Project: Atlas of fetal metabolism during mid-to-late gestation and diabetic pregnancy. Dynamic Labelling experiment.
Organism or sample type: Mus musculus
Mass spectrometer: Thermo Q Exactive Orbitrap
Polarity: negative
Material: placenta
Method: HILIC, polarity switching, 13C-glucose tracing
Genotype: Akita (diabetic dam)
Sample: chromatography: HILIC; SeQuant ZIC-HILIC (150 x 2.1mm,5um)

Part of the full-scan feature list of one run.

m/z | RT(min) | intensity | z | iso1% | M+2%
274.8908 | 19.14 | 1.4e4 | - | - | -
343.0618 | 19.14 | 1.0e4 | - | - | -
118.0074 | 19.19 | 1.6e5 | - | - | -
310.9130 | 19.19 | 4.9e4 | - | - | -
552.7992 | 19.19 | 2.1e4 | - | - | -
88.9865 | 19.19 | 1.4e4 | - | - | -
412.8606 | 19.19 | 1.4e4 | - | - | -
354.9196 | 19.19 | 1.3e4 | - | - | -
386.8457 | 19.19 | 1.0e4 | - | - | -
441.8498 | 19.19 | 1.0e4 | - | - | -
330.9199 | 19.25 | 4.9e4 | - | - | -
566.8377 | 19.25 | 3.8e4 | 1 | 29 | -
644.8151 | 19.25 | 1.5e4 | - | - | -
377.8403 | 19.25 | 1.4e4 | - | - | -
662.8257 | 19.25 | 1.4e4 | - | - | -
374.8507 | 19.25 | 1.3e4 | - | - | -
436.8673 | 19.25 | 1.2e4 | - | - | -
562.8539 | 19.25 | 9.8e3 | - | - | -
221.1169 | 19.25 | 9.1e3 | - | - | -
418.8580 | 19.25 | 8.5e3 | - | - | -
510.8732 | 19.31 | 1.8e4 | - | - | -
398.8391 | 19.31 | 1.1e4 | - | - | -
366.0458 | 19.31 | 9.4e3 | - | - | -
164.0813 | 19.36 | 1.1e4 | - | - | -
536.7820 | 19.36 | 9.0e3 | - | - | -
448.8688 | 19.41 | 4.2e4 | 1 | 20 | -
352.8814 | 19.41 | 2.9e4 | - | - | -
330.8581 | 19.41 | 2.1e4 | - | - | -
259.9195 | 19.41 | 9.5e3 | - | - | -
315.8838 | 19.47 | 4.1e4 | - | - | -
166.0470 | 19.53 | 1.0e4 | - | - | -
396.8325 | 19.53 | 9.1e3 | - | - | -
219.9385 | 19.53 | 8.9e3 | - | - | -
96.9911 | 19.58 | 8.5e3 | - | - | -
260.1281 | 19.58 | 8.3e3 | - | - | -
492.8328 | 19.63 | 2.4e4 | - | - | -
103.0385 | 19.63 | 8.7e3 | - | - | -
496.8340 | 19.69 | 1.6e4 | - | - | -
224.0815 | 19.69 | 1.2e4 | - | - | -
221.1168 | 19.69 | 8.8e3 | - | - | -
386.8460 | 19.69 | 8.4e3 | - | - | -
432.8536 | 19.74 | 1.2e4 | - | - | -
137.0228 | 19.74 | 1.0e4 | - | - | -
90.0262 | 19.74 | 8.0e3 | - | - | -
198.9481 | 19.80 | 1.1e4 | - | - | -
358.8785 | 19.80 | 9.1e3 | - | - | -
156.9549 | 19.85 | 1.6e4 | - | - | -
548.8274 | 19.85 | 1.1e4 | - | - | -
96.9957 | 19.90 | 2.5e4 | - | - | -
378.8556 | 19.90 | 9.5e3 | - | - | -
97.0028 | 19.96 | 9.6e3 | - | - | -
458.8498 | 19.96 | 9.5e3 | - | - | -
105.0541 | 19.96 | 8.9e3 | - | - | -
262.1437 | 19.96 | 8.6e3 | - | - | -
334.8836 | 20.07 | 1.1e4 | - | - | -
125.0592 | 20.07 | 1.0e4 | - | - | -
115.0285 | 20.07 | 9.8e3 | - | - | -
174.9655 | 20.12 | 1.6e4 | - | - | -
156.9542 | 20.12 | 1.5e4 | - | - | -
242.1026 | 20.12 | 9.7e3 | - | - | -
219.0872 | 20.12 | 9.4e3 | - | - | -
234.9560 | 20.12 | 8.4e3 | - | - | -
332.9073 | 20.18 | 1.9e4 | - | - | -
156.0551 | 20.18 | 1.1e4 | - | - | -
166.9558 | 20.18 | 1.0e4 | - | - | -
182.9870 | 20.18 | 9.6e3 | - | - | -
414.8558 | 20.24 | 1.6e4 | - | - | -
397.8360 | 20.24 | 1.3e4 | - | - | -
189.0401 | 20.24 | 1.1e4 | - | - | -
155.0809 | 20.24 | 9.6e3 | - | - | -
240.9485 | 20.24 | 8.8e3 | - | - | -
150.0003 | 20.24 | 8.2e3 | - | - | -
417.9736 | 20.29 | 1.1e4 | - | - | -
103.0385 | 20.29 | 9.5e3 | - | - | -
514.8139 | 20.29 | 8.6e3 | - | - | -
255.9173 | 20.35 | 2.8e4 | - | - | -
316.8811 | 20.35 | 2.6e4 | - | - | -
460.8422 | 20.35 | 1.0e4 | - | - | -
109.0279 | 20.35 | 9.3e3 | - | - | -
269.2111 | 20.35 | 9.0e3 | - | - | -
400.8660 | 20.35 | 8.5e3 | - | - | -
136.9474 | 20.40 | 3.0e4 | - | - | -
130.0858 | 20.40 | 9.0e3 | - | - | -
392.8739 | 20.45 | 1.9e4 | - | - | -
94.9883 | 20.45 | 1.2e4 | - | - | -
358.8463 | 20.45 | 1.1e4 | - | - | -
276.9309 | 20.45 | 1.0e4 | - | - | -
447.9940 | 20.51 | 2.0e4 | - | - | -
208.9331 | 20.57 | 2.8e4 | - | - | -
262.1437 | 20.62 | 1.1e4 | - | - | -
168.0762 | 20.62 | 9.0e3 | - | - | -
377.8402 | 20.67 | 1.3e4 | - | - | -
518.8158 | 20.67 | 1.1e4 | - | - | -
161.0815 | 20.67 | 9.9e3 | - | - | -
183.1010 | 20.67 | 7.9e3 | - | - | -
141.0541 | 20.73 | 1.1e4 | - | - | -
570.8094 | 20.78 | 1.0e4 | - | - | -
94.9822 | 20.84 | 2.0e4 | - | - | -
156.9547 | 20.84 | 1.7e4 | - | - | -
94.9946 | 20.84 | 1.3e4 | - | - | -
